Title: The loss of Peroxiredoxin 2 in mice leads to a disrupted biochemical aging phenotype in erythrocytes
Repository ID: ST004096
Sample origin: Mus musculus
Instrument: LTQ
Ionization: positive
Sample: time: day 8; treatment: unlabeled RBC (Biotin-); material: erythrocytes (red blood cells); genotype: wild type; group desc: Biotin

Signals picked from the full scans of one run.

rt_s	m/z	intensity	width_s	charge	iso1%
164	200.1	4.3e7	2	1	11
164	202.0	1.3e7	2	1	10
164	398.7	9.3e5	2	1	33
164	259.8	1.0e5	2	1	20
165	400.7	5.3e5	2	1	29
165	398.1	1.4e5	2	-	-
167	124.1	9.1e4	25	-	-
167	430.2	8.6e4	2	1	27
171	388.2	8.1e4	2	1	23
172	402.1	1.5e5	2	1	20
177	486.5	1.1e5	2	-	-
177	244.0	8.9e6	2	1	16
177	246.0	8.1e6	2	1	11
177	488.6	2.0e5	2	1	21
177	490.6	1.3e5	2	1	25
178	260.2	3.1e5	2	1	13
180	195.9	1.4e5	35	-	-
180	432.2	8.8e4	2	1	20
180	197.0	8.5e4	3	-	-
180	446.1	1.1e5	2	1	22
185	182.2	1.4e5	2	-	-
186	299.1	9.0e5	2	1	16
187	476.2	8.7e4	2	1	20
188	490.2	8.8e4	2	1	21
190	449.3	2.2e5	3	-	-
190	234.0	7.7e6	2	1	10
190	454.9	6.3e5	2	1	20
190	239.1	4.1e5	2	1	14
191	217.1	1.5e6	2	1	11
191	449.6	3.8e5	2	-	-
196	327.1	3.2e5	2	1	19
204	151.1	1.1e6	2	1	19
205	150.2	1.3e5	3	-	-
205	173.0	9.3e4	34	-	-
213	182.1	1.9e6	2	1	16
213	204.1	5.3e5	2	1	23
213	446.9	8.9e4	2	1	38
213	383.9	8.7e4	2	-	-
213	197.9	2.8e7	2	-	-
213	181.2	7.1e6	2	-	-
